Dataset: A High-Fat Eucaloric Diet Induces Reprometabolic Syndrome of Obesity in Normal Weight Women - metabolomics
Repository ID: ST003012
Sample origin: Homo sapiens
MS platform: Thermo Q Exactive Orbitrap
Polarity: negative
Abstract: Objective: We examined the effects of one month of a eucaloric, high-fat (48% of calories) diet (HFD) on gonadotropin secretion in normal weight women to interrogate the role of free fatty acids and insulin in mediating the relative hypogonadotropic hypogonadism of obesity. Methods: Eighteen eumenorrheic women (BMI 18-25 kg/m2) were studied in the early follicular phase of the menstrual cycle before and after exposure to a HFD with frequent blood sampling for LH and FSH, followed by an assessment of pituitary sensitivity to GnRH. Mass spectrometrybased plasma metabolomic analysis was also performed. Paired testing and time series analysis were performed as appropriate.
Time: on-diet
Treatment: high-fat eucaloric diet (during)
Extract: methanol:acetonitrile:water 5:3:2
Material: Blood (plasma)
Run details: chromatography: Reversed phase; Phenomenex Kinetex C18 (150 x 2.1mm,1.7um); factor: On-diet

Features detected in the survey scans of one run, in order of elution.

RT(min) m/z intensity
1.03 84.008 2.1e5
1.03 96.008 1.2e5
1.03 93.008 5.1e4
1.03 117.029 4.1e4
1.03 142.982 3.7e4
1.03 159.040 2.6e4
1.03 92.973 1.7e4
1.03 123.030 1.7e4
1.03 126.038 1.6e4
1.03 200.952 1.5e4
1.03 137.054 1.4e4
1.03 121.003 1.4e4
1.03 141.988 1.2e4
1.03 173.046 1.2e4
1.03 190.954 1.1e4
1.03 87.027 1.1e4
1.03 168.910 1.1e4
1.03 112.026 9.4e3
1.04 125.023 1.1e4
1.04 77.968 1.1e4
1.04 158.045 9.7e3
1.04 92.006 9.4e3
1.04 276.879 9.2e3
1.04 331.995 9.2e3
1.05 203.001 3.3e4
1.05 208.934 2.6e4
1.05 257.925 2.2e4
1.05 131.035 1.7e4
1.05 168.988 1.2e4
1.05 189.077 1.0e4
1.06 162.030 1.5e4
1.08 193.072 2.0e4
1.08 115.002 1.9e4
1.08 198.051 1.1e4
1.09 232.925 7.7e4
1.09 243.909 5.2e4
1.09 122.974 4.8e4
1.09 126.018 3.8e4
1.09 153.030 3.5e4
1.09 145.051 3.2e4
1.09 220.960 2.8e4
1.09 128.045 2.6e4
1.09 142.025 2.6e4
1.09 69.016 2.5e4
1.09 133.051 2.3e4
1.09 167.045 2.1e4
1.09 136.014 2.0e4
1.09 160.051 1.9e4
1.09 149.035 1.9e4
1.09 171.040 1.8e4
1.09 167.057 1.8e4
1.09 146.922 1.8e4
1.09 177.041 1.6e4
1.09 239.078 1.6e4
1.09 144.040 1.5e4
1.09 157.051 1.4e4
1.09 168.910 1.4e4
1.09 147.030 1.3e4
1.09 119.060 1.3e4
1.09 196.072 1.2e4
1.09 207.105 1.2e4
1.09 368.985 1.0e4
1.09 171.019 1.0e4
1.09 185.154 1.0e4
1.09 183.052 9.8e3
1.09 147.040 9.7e3
1.09 113.071 1.9e4
1.09 104.952 1.1e4
1.09 174.920 9.7e3
1.10 147.044 1.8e4
1.10 184.072 1.3e4
1.10 139.943 1.3e4
1.10 132.019 1.2e4
1.10 186.051 1.1e4
1.10 195.939 9.9e3
1.10 181.072 9.8e3
1.11 170.056 3.2e4
1.11 180.041 2.1e4
1.11 121.051 1.8e4
1.12 95.979 1.8e5
1.12 144.922 7.8e4
1.12 156.998 2.4e4
1.12 92.964 2.0e4
1.12 93.027 2.0e4
1.12 215.914 1.2e4
1.12 187.097 1.2e4
1.12 168.972 1.1e4
1.13 168.041 3.4e4
1.13 146.024 1.7e4
1.13 203.057 1.4e4
1.13 165.018 1.2e4
1.13 89.013 1.2e4
1.13 147.067 1.2e4
1.13 221.958 1.1e4
1.13 221.121 9.9e3
1.14 108.027 1.1e4
1.15 310.902 3.0e4
1.15 292.892 1.4e4
1.15 192.928 1.4e4
1.15 153.041 1.1e4
